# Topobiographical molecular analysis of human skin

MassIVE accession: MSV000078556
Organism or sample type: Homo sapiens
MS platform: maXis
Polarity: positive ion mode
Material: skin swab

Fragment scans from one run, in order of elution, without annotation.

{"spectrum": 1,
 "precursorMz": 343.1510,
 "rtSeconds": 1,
 "mz": [105.0323,106.0336,163.0743,164.0771,165.0760,175.0276,179.0009,183.1125,209.0821,215.0577,240.8409,253.1475,267.0427,326.9390],
 "RelativeIntensity": [0.45,0.06,1.00,0.19,0.05,0.04,0.04,0.04,0.04,0.06,0.04,0.04,0.04,0.04]}

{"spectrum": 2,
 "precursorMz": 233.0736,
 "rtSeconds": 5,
 "mz": [105.0320,155.1479,178.9998,191.9726,193.9269,197.0055,200.0685,209.0621,217.1003,218.1096,233.0770],
 "RelativeIntensity": [0.21,0.09,0.11,0.08,0.08,0.09,0.07,0.09,0.05,0.08,1.00]}

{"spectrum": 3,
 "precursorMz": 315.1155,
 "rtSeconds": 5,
 "mz": [77.9948,105.0328,106.0347,134.9856,141.1053,149.0590,150.0606,177.0868,227.0457,227.0967,263.1000,279.0991,295.1842,301.2370],
 "RelativeIntensity": [0.05,0.28,0.03,0.04,0.04,1.00,0.13,0.04,0.04,0.05,0.04,0.04,0.04,0.04]}

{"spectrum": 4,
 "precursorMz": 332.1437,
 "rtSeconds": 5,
 "mz": [105.0333,106.0357,107.0382,149.0588,150.0618,151.0641,183.1421,203.9337,208.9527,233.0342,239.2298,267.0360,289.0408,289.9033,302.1279,303.0721,306.2299,308.8972,315.1204],
 "RelativeIntensity": [0.20,0.04,0.03,1.00,0.17,0.02,0.03,0.03,0.02,0.03,0.03,0.02,0.03,0.03,0.03,0.02,0.04,0.03,0.02]}

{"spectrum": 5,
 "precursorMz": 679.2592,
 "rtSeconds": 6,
 "mz": [150.0615,205.8975,295.0749,317.1101,319.9843,336.2538,337.1027,338.1055,339.1034,344.1525,365.1338,366.1411,367.1409,368.1520,473.9910,476.4874,491.3042,571.2116,577.4915,615.5955,670.5167],
 "RelativeIntensity": [0.05,0.04,0.05,0.05,0.04,0.05,0.47,0.24,0.06,0.04,1.00,0.25,0.05,0.05,0.04,0.05,0.04,0.05,0.05,0.06,0.04]}

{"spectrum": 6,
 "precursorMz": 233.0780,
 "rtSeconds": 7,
 "mz": [105.0359,111.9832,135.9458,143.9988,144.9594,145.0408,157.0977,178.9981,192.9975,193.9931,196.1144,211.9261,212.1345,212.9548,217.1044,217.1355,220.1783,231.1351,233.0762],
 "RelativeIntensity": [0.10,0.08,0.09,0.08,0.08,0.07,0.08,0.09,0.07,0.08,0.07,0.07,0.09,0.07,0.06,0.09,0.07,0.09,1.00]}

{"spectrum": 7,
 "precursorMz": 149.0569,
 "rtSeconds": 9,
 "mz": [95.0815,101.0063,105.0324,107.0505,110.9798,127.0130,128.0233,128.9470,132.0112,147.1193,149.0580],
 "RelativeIntensity": [0.05,0.05,0.32,0.05,0.04,0.04,0.05,0.04,0.05,0.04,1.00]}

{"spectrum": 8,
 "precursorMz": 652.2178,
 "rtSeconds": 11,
 "mz": [265.0579,307.1490,307.8916,335.6634,337.1020,337.1731,338.1089,339.0961,360.0287,365.1331,464.5590,518.0055,572.4476,593.0700,642.7122],
 "RelativeIntensity": [0.05,0.05,0.07,0.05,1.00,0.07,0.13,0.07,0.05,0.11,0.05,0.06,0.06,0.05,0.05]}

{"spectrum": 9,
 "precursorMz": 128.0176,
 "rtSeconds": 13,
 "mz": [93.0396,97.9901,99.0319,110.0079,110.0692,111.0097,112.0070,119.0424,121.0376,122.0766,128.0185],
 "RelativeIntensity": [0.06,0.05,0.07,1.00,0.16,0.18,0.27,0.05,0.05,0.06,0.54]}

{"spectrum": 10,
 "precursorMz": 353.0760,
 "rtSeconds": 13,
 "mz": [159.0736,172.0454,176.1000,209.9559,219.0800,219.1118,220.0594,233.0786,233.1273,235.0574,237.0351,238.0923,249.0927,251.0897,265.0697,265.1215,292.1179,294.1198,308.0794,309.0146,351.1081,353.0768],
 "RelativeIntensity": [0.13,0.12,0.18,0.11,0.21,0.15,0.12,0.10,0.11,0.12,0.10,0.10,0.26,0.11,0.12,0.10,0.12,0.12,0.11,0.10,0.11,1.00]}

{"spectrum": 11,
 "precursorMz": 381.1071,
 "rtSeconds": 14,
 "mz": [140.0721,162.0621,199.0910,203.0509,210.1057,211.0941,213.0685,216.0871,227.0177,234.0187,236.0394,246.1174,261.1061,276.0867,276.1330,277.0872,277.1412,278.1375,295.0429,305.0085,330.1049,381.1042],
 "RelativeIntensity": [0.05,0.09,0.05,0.31,0.05,0.09,0.06,0.05,0.05,0.05,0.08,0.05,0.11,0.08,0.05,0.09,0.09,0.05,0.05,0.05,0.07,1.00]}

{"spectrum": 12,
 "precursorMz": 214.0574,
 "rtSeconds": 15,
 "mz": [95.0580,110.0672,122.0718,125.9852,138.0631,149.0569,153.0666,156.0787,162.0041,167.0906,174.0280,174.9878,175.0378,183.0500,184.0493,185.0243,192.0518,193.0577,195.0856,195.1378,212.1165,214.0574],
 "RelativeIntensity": [0.05,0.12,0.05,0.10,0.06,0.07,0.06,0.18,0.05,0.05,0.07,0.05,0.07,0.08,0.06,0.06,0.05,0.08,0.10,0.05,0.05,1.00]}

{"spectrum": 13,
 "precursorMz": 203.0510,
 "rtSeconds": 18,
 "mz": [101.0919,110.0619,114.9668,122.0432,130.0486,133.0953,140.0534,141.0481,142.0462,146.9887,157.0274,168.9963,178.0306,186.0045,186.1211,187.0526,187.0743,194.0478,201.0840,203.0507],
 "RelativeIntensity": [0.04,0.04,0.04,0.04,0.12,0.04,0.05,0.04,0.07,0.04,0.04,0.04,0.05,0.04,0.05,0.04,0.04,0.05,0.07,1.00]}

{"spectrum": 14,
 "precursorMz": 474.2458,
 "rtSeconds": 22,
 "mz": [105.0323,106.0365,109.0279,118.0918,130.0483,131.0006,132.1012,133.1012,137.0559,163.0742,164.0770,202.9748,219.1436,233.1430,249.1801,274.0959,321.0551,343.1512,346.0055,355.1968,387.0766,408.6663],
 "RelativeIntensity": [0.15,0.03,0.03,0.03,0.04,0.03,1.00,0.15,0.03,0.44,0.07,0.03,0.03,0.03,0.03,0.05,0.04,0.06,0.04,0.03,0.03,0.03]}

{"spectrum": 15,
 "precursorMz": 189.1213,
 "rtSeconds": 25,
 "mz": [104.0520,117.0873,118.0856,122.1007,130.0481,131.0509,132.0702,132.1010,143.1150,147.0433,152.0455,153.0892,155.1089,165.0452,166.0402,169.1313,171.0578,172.0466,176.0366,177.0245,187.1184,189.1224],
 "RelativeIntensity": [0.07,0.07,0.07,0.08,0.42,0.14,0.08,0.50,0.07,0.09,0.09,0.09,0.09,0.09,0.10,0.09,0.12,0.09,0.07,0.07,0.09,1.00]}

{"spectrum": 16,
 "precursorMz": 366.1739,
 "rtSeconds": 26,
 "mz": [93.0434,105.0339,110.0695,122.0814,124.0793,132.1007,142.0515,151.0421,166.0761,170.0815,182.0773,183.1128,201.0818,215.1013,219.1175,235.0903,237.0747,246.0800,247.0259,258.9371,361.1536,366.1743],
 "RelativeIntensity": [0.23,0.19,0.52,0.28,0.22,0.31,0.21,0.19,0.19,0.19,0.21,0.21,0.24,0.19,0.19,0.19,0.19,0.21,0.24,0.23,0.21,1.00]}

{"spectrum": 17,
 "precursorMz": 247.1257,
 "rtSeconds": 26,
 "mz": [97.0672,105.0318,116.0149,118.0852,119.0878,130.0493,132.1019,160.0666,173.9825,184.0552,184.0965,187.0613,188.0551,190.0726,209.0560,212.1866,217.0329,230.1010,236.0392,245.0747,245.1834,247.1267],
 "RelativeIntensity": [0.07,0.07,0.16,0.22,0.06,0.28,0.28,0.06,0.06,0.06,0.08,0.06,0.07,0.07,0.07,0.08,0.06,0.23,0.06,0.10,0.08,1.00]}

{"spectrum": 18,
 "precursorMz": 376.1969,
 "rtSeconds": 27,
 "mz": [103.0506,119.0878,121.0354,127.0601,132.1015,133.1029,149.0609,154.9916,163.0742,183.0881,183.1070,194.1065,195.1215,209.1480,227.0934,227.1621,229.0933,234.0635,244.0838,260.0535,333.2127,337.0415],
 "RelativeIntensity": [0.09,0.09,0.09,0.09,1.00,0.09,0.23,0.09,0.11,0.09,0.09,0.09,0.09,0.10,0.15,0.12,0.09,0.11,0.16,0.11,0.10,0.09]}

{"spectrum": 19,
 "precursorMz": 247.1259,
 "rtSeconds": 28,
 "mz": [114.0880,116.0144,118.0855,129.0626,129.1009,130.0442,132.1005,133.1050,136.9329,142.9891,153.0942,166.1172,176.1238,184.0944,185.0925,189.9933,222.1386,229.1212,230.1002,231.1017,245.1831,247.1287],
 "RelativeIntensity": [0.13,0.06,0.21,0.07,0.06,0.07,0.30,0.07,0.06,0.06,0.06,0.07,0.06,0.11,0.06,0.06,0.07,0.06,0.18,0.07,0.12,1.00]}

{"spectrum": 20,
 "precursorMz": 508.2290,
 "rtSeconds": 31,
 "mz": [103.0542,104.0559,105.0330,106.0347,107.0484,120.0806,121.0841,131.0510,149.0556,152.0578,163.0746,166.0855,167.0881,171.0760,201.1834,205.0482,267.1010,325.0865,331.0943,342.0754,343.1617,398.1334],
 "RelativeIntensity": [0.06,0.03,0.08,0.02,0.02,0.49,0.08,0.04,0.02,0.03,0.26,1.00,0.09,0.02,0.02,0.02,0.02,0.02,0.02,0.02,0.02,0.02]}

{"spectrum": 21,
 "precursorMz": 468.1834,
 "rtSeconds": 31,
 "mz": [103.0527,110.0705,120.0797,121.0849,149.0589,154.0452,166.0856,167.0882,168.0832,173.0162,219.1264,223.0567,228.0384,240.0515,268.1353,282.0295,290.1098,301.9931,311.1129,318.0064,381.1727,421.0336],
 "RelativeIntensity": [0.17,0.06,0.57,0.06,0.09,0.07,1.00,0.11,0.06,0.07,0.06,0.06,0.07,0.07,0.06,0.07,0.06,0.06,0.07,0.06,0.06,0.06]}

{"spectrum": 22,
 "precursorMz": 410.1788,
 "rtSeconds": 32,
 "mz": [103.0520,104.0582,107.0443,120.0795,128.0144,129.1009,139.0534,149.0584,163.1479,166.0855,167.0891,198.0850,199.0908,209.1573,211.0963,213.1057,227.0949,227.1561,246.1550,361.6904,367.0261,392.0910],
 "RelativeIntensity": [0.13,0.07,0.07,0.80,0.09,0.07,0.07,0.09,0.08,1.00,0.17,0.10,0.07,0.11,0.07,0.07,0.08,0.07,0.09,0.07,0.07,0.07]}

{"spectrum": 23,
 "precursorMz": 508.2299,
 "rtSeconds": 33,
 "mz": [103.0527,105.0312,106.0388,119.0532,120.0805,121.0838,149.0599,163.0749,164.0771,166.0851,167.0876,168.0892,190.0425,238.0719,239.0545,266.0947,273.0769,325.0865,331.0932,337.1051,351.0058,504.8724],
 "RelativeIntensity": [0.09,0.07,0.03,0.03,1.00,0.13,0.11,0.21,0.07,0.92,0.16,0.03,0.03,0.03,0.03,0.03,0.03,0.03,0.03,0.04,0.03,0.03]}

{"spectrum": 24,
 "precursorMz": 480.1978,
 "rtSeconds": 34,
 "mz": [103.0553,104.0561,104.8893,120.0799,121.0808,131.0492,148.9214,149.0588,150.0639,157.0429,166.0856,167.0878,194.0512,203.1395,211.1309,223.0551,248.1366,296.0627,318.1411,318.9573,325.1188,469.7111],
 "RelativeIntensity": [0.04,0.03,0.03,0.78,0.05,0.10,0.04,0.10,0.03,0.03,1.00,0.06,0.03,0.03,0.03,0.03,0.03,0.03,0.03,0.03,0.03,0.03]}

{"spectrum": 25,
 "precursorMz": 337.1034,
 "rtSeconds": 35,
 "mz": [103.0527,120.0808,150.0640,158.0937,162.0452,165.0530,166.0858,167.0847,173.0137,201.0848,202.0530,218.0789,235.1097,293.0363,294.0582,313.0484,316.1268,319.0676,328.1552,335.1758,335.2115,337.1035],
 "RelativeIntensity": [0.03,0.14,0.03,0.03,0.03,0.03,0.19,0.03,0.03,0.03,0.03,0.02,0.03,0.04,0.03,0.03,0.04,0.03,0.03,0.05,0.03,1.00]}

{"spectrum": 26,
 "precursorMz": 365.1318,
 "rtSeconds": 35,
 "mz": [99.0419,110.0686,120.0791,122.0810,131.0487,136.0758,154.0748,156.0753,159.0700,165.0811,166.0843,167.0886,184.0634,205.0170,205.0995,219.1235,269.1749,362.1028,363.1748,365.1347],
 "RelativeIntensity": [0.03,0.03,0.17,0.03,0.04,0.03,0.04,0.03,0.04,0.03,0.13,0.03,0.03,0.03,0.03,0.03,0.05,0.04,0.03,1.00]}

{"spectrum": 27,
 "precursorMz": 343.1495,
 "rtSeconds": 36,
 "mz": [105.0329,106.0374,110.0697,116.0399,120.0814,131.0487,133.0592,145.0194,147.1122,163.0749,164.0759,166.0836,180.0317,183.0829,192.0872,200.0880,201.0115,209.0993,228.1826,230.0574,236.0242,340.1955],
 "RelativeIntensity": [0.77,0.08,0.06,0.05,0.06,0.06,0.06,0.06,0.06,1.00,0.14,0.08,0.05,0.06,0.07,0.06,0.06,0.06,0.05,0.06,0.06,0.06]}

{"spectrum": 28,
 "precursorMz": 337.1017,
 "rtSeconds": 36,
 "mz": [100.0713,107.0484,120.0815,141.0509,166.0849,167.0892,174.0585,197.0677,202.1206,219.0733,233.0827,245.1235,248.9922,279.0857,292.0669,294.0681,302.0794,317.0675,322.1394,332.3822,335.1733,337.1036],
 "RelativeIntensity": [0.02,0.02,0.03,0.01,0.12,0.01,0.01,0.02,0.02,0.02,0.02,0.01,0.02,0.01,0.01,0.01,0.02,0.02,0.02,0.02,0.01,1.00]}

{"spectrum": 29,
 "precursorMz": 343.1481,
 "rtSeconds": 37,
 "mz": [105.0329,106.0389,110.0664,120.0816,121.0791,142.9985,148.0806,163.0744,164.0773,165.0833,166.0857,167.0858,197.0733,213.1608,227.1595,253.1062,271.0404,281.1420,283.1691,303.2173,341.1595,341.1903],
 "RelativeIntensity": [0.33,0.06,0.08,0.08,0.08,0.04,0.05,1.00,0.10,0.05,0.14,0.04,0.04,0.04,0.04,0.05,0.04,0.05,0.05,0.04,0.06,0.05]}

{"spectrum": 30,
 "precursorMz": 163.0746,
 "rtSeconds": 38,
 "mz": [91.0521,93.0700,103.0536,105.0342,106.0374,120.0802,131.0468,149.0594,163.0743],
 "RelativeIntensity": [0.03,0.03,0.18,0.05,0.03,1.00,0.04,0.08,0.16]}

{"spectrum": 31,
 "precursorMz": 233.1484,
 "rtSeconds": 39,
 "mz": [105.0329,112.0211,115.0759,117.9337,130.0491,132.1052,146.0410,158.0910,162.9726,185.0681,187.1429,195.0522,206.0543,209.0665,212.1258,215.1358,216.1376,216.9949,217.0996,223.0491,223.1025,233.1488],
 "RelativeIntensity": [0.20,0.14,0.12,0.14,0.12,0.32,0.24,0.12,0.14,0.12,0.14,0.15,0.11,0.13,0.11,0.21,0.12,0.12,0.14,0.12,0.13,1.00]}

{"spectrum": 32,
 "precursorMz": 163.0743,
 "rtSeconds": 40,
 "mz": [91.0483,92.0489,97.0673,103.0543,105.0329,106.0388,107.0443,107.0690,108.0546,120.0336,120.0798,121.0704,123.0847,127.0754,131.0523,141.0628,148.0756,149.9933,159.0725,161.0974,163.0744],
 "RelativeIntensity": [0.04,0.05,0.05,0.20,0.30,0.04,0.04,0.04,0.03,0.04,1.00,0.04,0.04,0.04,0.09,0.05,0.04,0.04,0.05,0.03,0.51]}

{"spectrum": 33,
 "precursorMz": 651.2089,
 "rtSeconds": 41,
 "mz": [175.9286,243.0147,279.0858,297.0899,309.1558,317.1313,321.2160,335.2120,337.1028,338.1078,338.1537,339.1051,365.1325,414.0705,431.2157,464.4819,480.0571,565.6609],
 "RelativeIntensity": [0.06,0.05,0.06,0.05,0.05,0.04,0.04,0.05,1.00,0.26,0.06,0.04,0.16,0.05,0.05,0.06,0.06,0.05]}

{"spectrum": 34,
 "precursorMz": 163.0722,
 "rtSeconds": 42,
 "mz": [103.0537,105.0329,106.0377,112.9532,117.0594,119.0465,119.0728,120.0811,123.0504,127.0311,127.0729,131.0474,133.0500,134.0218,137.0609,142.0279,145.0529,145.0912,147.0664,149.0590,160.9966,163.0735],
 "RelativeIntensity": [0.13,0.47,0.06,0.05,0.07,0.05,0.07,0.30,0.06,0.06,0.10,0.09,0.05,0.05,0.06,0.07,0.05,0.07,0.07,0.05,0.06,1.00]}

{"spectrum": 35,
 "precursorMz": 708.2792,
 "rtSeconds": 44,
 "mz": [112.0780,137.0539,163.0769,247.1049,260.0936,280.0100,303.0341,365.1353,365.1773,366.1385,367.1349,368.1416,383.0928,485.9779,551.1118,630.1288,659.1265,669.1380],
 "RelativeIntensity": [0.08,0.07,0.09,0.09,0.09,0.08,0.09,1.00,0.07,0.32,0.07,0.06,0.08,0.08,0.12,0.09,0.07,0.09]}

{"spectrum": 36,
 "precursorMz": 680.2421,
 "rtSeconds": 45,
 "mz": [337.1031,338.1068,347.2244,365.1339,366.1388,367.1328,389.9800,406.1512,449.0501,451.0324,504.0645,519.1286,546.1198,645.0585,655.2784,676.8021],
 "RelativeIntensity": [0.70,0.20,0.04,1.00,0.28,0.04,0.06,0.04,0.05,0.05,0.06,0.05,0.05,0.06,0.07,0.08]}

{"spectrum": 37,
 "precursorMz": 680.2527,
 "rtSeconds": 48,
 "mz": [214.9409,337.1023,338.1061,339.1093,364.0307,365.1341,365.2607,366.1388,367.1438,412.0822,429.0753,434.1102,450.0950,459.4521,492.1812,541.0527,547.0720,555.9852,620.1169],
 "RelativeIntensity": [0.05,0.83,0.18,0.14,0.05,1.00,0.05,0.24,0.05,0.06,0.05,0.07,0.05,0.05,0.06,0.06,0.05,0.05,0.05]}

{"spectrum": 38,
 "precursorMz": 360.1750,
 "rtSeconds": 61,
 "mz": [105.0329,106.0348,112.9912,118.0661,132.0817,149.0647,158.0896,163.0742,163.1277,164.0787,165.0784,199.0909,213.1552,230.0484,231.1323,243.0458,244.0386,260.9665,269.0054,271.0112,303.1172,349.6738],
 "RelativeIntensity": [0.26,0.03,0.03,0.04,0.03,0.03,0.03,1.00,0.03,0.14,0.06,0.03,0.03,0.03,0.03,0.03,0.04,0.03,0.06,0.03,0.03,0.04]}

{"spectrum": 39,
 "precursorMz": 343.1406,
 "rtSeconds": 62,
 "mz": [105.0329,106.0365,111.9728,115.0761,129.0717,129.1010,137.0935,146.0532,157.0839,162.0680,163.0756,164.0788,164.9611,166.0507,257.1331,263.0809,305.1422,323.0826,323.2220,325.1191,327.0866,341.2563],
 "RelativeIntensity": [0.94,0.14,0.06,0.06,0.05,0.06,0.05,0.06,0.11,0.05,1.00,0.21,0.06,0.06,0.06,0.06,0.06,0.06,0.06,0.05,0.05,0.06]}

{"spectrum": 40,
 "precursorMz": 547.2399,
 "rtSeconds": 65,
 "mz": [118.0628,132.0825,133.0824,140.0516,142.0580,143.0723,144.0436,144.0797,146.0593,147.0624,159.0885,170.0600,188.0701,189.0740,205.0950,206.0988,217.0565,245.0365,337.1005,338.1090,391.1429,426.1568],
 "RelativeIntensity": [0.25,0.08,0.08,0.06,0.10,0.11,0.07,0.09,0.45,0.10,0.16,0.11,0.94,0.15,1.00,0.16,0.06,0.07,0.21,0.15,0.07,0.07]}

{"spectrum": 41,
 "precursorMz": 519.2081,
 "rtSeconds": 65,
 "mz": [118.0660,123.0804,132.0772,143.0675,144.0812,146.0594,147.0618,159.0907,160.0767,170.0609,188.0703,189.0707,205.0957,206.0991,207.0688,207.8964,208.1144,299.1771,332.1215,337.0976,359.0034,479.9875],
 "RelativeIntensity": [0.09,0.05,0.05,0.05,0.10,0.27,0.06,0.12,0.06,0.05,0.50,0.06,1.00,0.14,0.05,0.05,0.05,0.06,0.05,0.11,0.06,0.05]}

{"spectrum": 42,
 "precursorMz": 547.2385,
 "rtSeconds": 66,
 "mz": [118.0647,130.0650,132.0803,142.0612,144.0774,146.0591,147.0634,159.0916,163.0770,170.0584,188.0688,189.0741,205.0962,206.0999,207.1069,231.1553,233.0769,291.1949,337.1043,338.1041,361.3054,365.1353],
 "RelativeIntensity": [0.16,0.06,0.05,0.04,0.06,0.21,0.06,0.06,0.07,0.05,0.68,0.12,1.00,0.23,0.06,0.04,0.05,0.04,0.16,0.05,0.04,0.06]}

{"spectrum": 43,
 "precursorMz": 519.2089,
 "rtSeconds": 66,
 "mz": [118.0688,128.0618,143.0721,144.0797,146.0606,147.0621,155.0588,159.0930,160.0798,172.0033,188.0687,189.0727,205.0965,206.1001,207.1036,281.0926,306.1642,330.9925,337.1046,345.0166,390.0393,447.1315],
 "RelativeIntensity": [0.12,0.08,0.07,0.28,0.31,0.12,0.08,0.09,0.11,0.09,0.79,0.21,1.00,0.19,0.09,0.08,0.09,0.08,0.15,0.07,0.08,0.09]}

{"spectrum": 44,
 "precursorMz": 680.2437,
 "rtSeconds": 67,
 "mz": [105.0301,144.0798,145.0609,177.0435,188.0682,205.0938,206.0948,269.0156,337.0424,337.1024,338.1087,339.1028,365.1337,366.1400,367.1413,465.5547,473.1612,508.1444],
 "RelativeIntensity": [0.05,0.05,0.04,0.04,0.08,0.05,0.04,0.05,0.05,0.55,0.14,0.08,1.00,0.21,0.08,0.06,0.05,0.05]}

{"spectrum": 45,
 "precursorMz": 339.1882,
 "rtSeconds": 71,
 "mz": [105.0335,115.0525,117.0508,132.0807,143.0736,144.0802,146.0596,163.0716,166.0890,170.0624,175.0726,188.0692,189.0767,205.0938,206.1015,208.0627,209.0532,235.1239,257.2476,295.8780,297.0282,337.1020],
 "RelativeIntensity": [0.07,0.09,0.06,0.08,0.13,0.07,0.10,0.17,0.05,0.08,0.08,0.28,0.14,0.49,0.12,0.06,0.07,0.05,0.06,0.06,0.05,1.00]}

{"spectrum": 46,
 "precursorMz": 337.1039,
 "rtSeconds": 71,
 "mz": [85.1193,115.0503,117.8416,118.0640,121.0836,132.0806,146.0593,146.9676,150.0640,159.0901,185.1629,188.0715,189.0773,205.0962,207.8965,238.0812,240.1286,267.0751,280.9523,318.1449,321.2090,337.1038],
 "RelativeIntensity": [0.03,0.02,0.02,0.05,0.03,0.02,0.08,0.03,0.03,0.03,0.03,0.12,0.07,0.13,0.03,0.02,0.03,0.03,0.03,0.03,0.03,1.00]}

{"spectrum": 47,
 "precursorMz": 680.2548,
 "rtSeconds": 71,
 "mz": [188.0713,188.1153,205.0980,213.0420,243.1108,279.0593,305.0100,327.1691,336.0134,337.1052,338.1040,338.4047,350.1461,365.1340,366.1364,369.1233,378.1203,412.1552,474.2682,494.1641,514.0856,520.9920],
 "RelativeIntensity": [0.05,0.04,0.09,0.04,0.04,0.04,0.05,0.04,0.04,0.49,0.11,0.04,0.04,1.00,0.28,0.04,0.04,0.04,0.05,0.04,0.04,0.06]}

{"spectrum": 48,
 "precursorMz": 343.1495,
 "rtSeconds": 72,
 "mz": [105.0334,106.0367,133.0614,149.0088,157.0793,158.0911,163.0748,164.0779,173.0633,189.0708,210.0375,211.0530,297.2510,303.0479,327.0971],
 "RelativeIntensity": [0.69,0.07,0.06,0.07,0.08,0.06,1.00,0.14,0.10,0.07,0.07,0.07,0.06,0.07,0.06]}

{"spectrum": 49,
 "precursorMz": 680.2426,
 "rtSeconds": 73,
 "mz": [145.0792,146.0555,205.0944,206.0515,206.0944,337.1035,337.2389,338.1078,339.1078,364.0348,365.1341,366.1373,367.1403,369.1152,475.1265,478.1249,558.7032,562.6010,576.1401,585.0360,616.3011],
 "RelativeIntensity": [0.05,0.05,0.07,0.05,0.06,0.76,0.05,0.21,0.10,0.05,1.00,0.37,0.05,0.04,0.04,0.05,0.06,0.06,0.05,0.05,0.05]}

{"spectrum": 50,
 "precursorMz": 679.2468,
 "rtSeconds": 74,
 "mz": [143.0723,151.0666,276.2798,315.1095,316.1232,337.1039,337.1915,337.2672,338.1053,339.1135,365.1333,365.1918,366.1388,369.1213,399.1100,464.6706,477.1430,497.7060,544.4854,578.9305,614.1166,637.3357],
 "RelativeIntensity": [0.05,0.06,0.05,0.05,0.06,0.53,0.05,0.04,0.28,0.04,1.00,0.06,0.29,0.05,0.05,0.06,0.05,0.05,0.05,0.06,0.05,0.05]}

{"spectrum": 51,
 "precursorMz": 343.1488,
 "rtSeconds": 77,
 "mz": [90.9175,97.0301,105.0327,106.0305,143.0508,163.0739,164.0764,177.0458,181.0810,183.0998,184.0998,203.9706,215.0314,227.0727,228.9760,229.1295,268.0344,272.0725,283.0265,284.0800,301.9068,341.2559],
 "RelativeIntensity": [0.05,0.05,0.57,0.06,0.06,1.00,0.12,0.06,0.05,0.22,0.05,0.05,0.05,0.05,0.06,0.05,0.06,0.05,0.07,0.06,0.05,0.05]}

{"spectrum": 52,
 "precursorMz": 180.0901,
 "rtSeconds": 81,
 "mz": [107.0863,111.0112,126.0960,127.0500,133.0148,137.0584,139.0393,141.9588,143.1060,144.1062,145.0145,147.0422,155.0387,157.9717,159.9689,168.0909,169.9908,170.9602,171.0188,171.0859,175.1830,180.0895],
 "RelativeIntensity": [0.18,0.12,0.11,0.12,0.11,0.12,0.10,0.37,1.00,0.27,0.16,0.13,0.11,0.11,0.11,0.14,0.10,0.11,0.12,0.15,0.12,0.74]}

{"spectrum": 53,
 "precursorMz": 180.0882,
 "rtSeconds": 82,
 "mz": [107.0852,109.0405,109.1008,113.9802,118.0423,124.0505,125.0927,127.0511,135.0502,137.0597,138.0564,141.9568,143.1057,157.0802,159.0800,159.9653,161.0570,165.0861,166.0556,168.0754,171.0811,180.0880],
 "RelativeIntensity": [0.25,0.23,0.19,0.24,0.25,0.26,0.60,0.27,0.27,0.21,0.19,0.31,1.00,0.29,0.24,0.23,0.20,0.20,0.21,0.26,0.72,0.44]}

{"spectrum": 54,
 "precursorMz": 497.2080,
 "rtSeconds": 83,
 "mz": [143.1055,167.0691,183.1016,192.0595,199.8629,213.1869,261.1057,267.0749,273.0243,277.0964,315.1940,320.0553,321.1090,337.1044,338.1052,338.1850,339.1072,365.1331,421.9805],
 "RelativeIntensity": [0.05,0.05,0.10,0.05,0.05,0.05,0.04,0.05,0.05,0.06,0.05,0.05,0.05,1.00,0.11,0.06,0.09,0.03,0.05]}

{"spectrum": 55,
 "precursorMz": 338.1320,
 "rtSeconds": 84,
 "mz": [106.0592,119.0922,149.0609,150.0630,151.0738,159.0322,173.0580,180.0875,181.0760,195.0411,206.0900,207.0908,229.1263,233.0462,271.1025,276.9077,321.1231,336.1660],
 "RelativeIntensity": [0.25,0.31,0.23,0.49,0.31,0.27,0.28,0.29,0.25,0.32,1.00,0.91,0.27,0.25,0.39,0.31,0.28,0.25]}

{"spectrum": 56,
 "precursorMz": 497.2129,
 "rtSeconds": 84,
 "mz": [121.1010,167.0728,233.9606,261.1171,267.1690,272.0756,303.0960,317.1240,337.0415,337.1026,337.1729,338.1028,339.1059,353.0161,365.1292,366.1465,435.1463,437.2432,449.1422,479.1641],
 "RelativeIntensity": [0.05,0.05,0.05,0.06,0.07,0.05,0.05,0.06,0.06,1.00,0.07,0.16,0.13,0.06,0.05,0.05,0.05,0.06,0.05,0.05]}

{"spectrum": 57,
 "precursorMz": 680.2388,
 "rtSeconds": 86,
 "mz": [118.0833,149.0597,187.0614,253.9673,315.0847,337.1027,338.1036,339.1080,365.1343,365.2989,366.1387,367.1385,500.1127,529.1281,591.1442],
 "RelativeIntensity": [0.03,0.03,0.03,0.03,0.04,0.50,0.11,0.09,1.00,0.03,0.20,0.04,0.03,0.04,0.02]}

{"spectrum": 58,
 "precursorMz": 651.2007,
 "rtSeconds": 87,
 "mz": [140.0021,150.0493,154.9818,337.1038,338.1082,339.1161,365.1301,400.1988,472.0363,477.1124,502.1243,530.9772,533.5688,567.8143],
 "RelativeIntensity": [0.06,0.07,0.07,1.00,0.29,0.09,0.12,0.07,0.06,0.07,0.08,0.06,0.09,0.06]}

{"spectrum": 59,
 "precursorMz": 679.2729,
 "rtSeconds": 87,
 "mz": [110.9819,195.0773,281.0987,289.0170,337.1028,338.1082,341.9724,361.9324,365.1347,366.1363,367.1404,427.1832,497.0362,537.0002,565.2400,565.6324,566.5453,620.0428],
 "RelativeIntensity": [0.05,0.05,0.04,0.05,0.54,0.11,0.04,0.05,1.00,0.32,0.05,0.04,0.04,0.04,0.05,0.04,0.05,0.05]}

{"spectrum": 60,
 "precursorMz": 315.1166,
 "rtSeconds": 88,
 "mz": [96.9693,105.0313,106.0347,108.0525,149.0579,150.0628,177.0929,178.9981,187.0859,201.1637,202.0303,232.0216,256.0977,258.9724,268.0213,275.0418,276.1376,291.1232,295.0836],
 "RelativeIntensity": [0.06,0.29,0.07,0.08,1.00,0.27,0.08,0.06,0.06,0.06,0.06,0.09,0.07,0.05,0.06,0.07,0.07,0.06,0.05]}
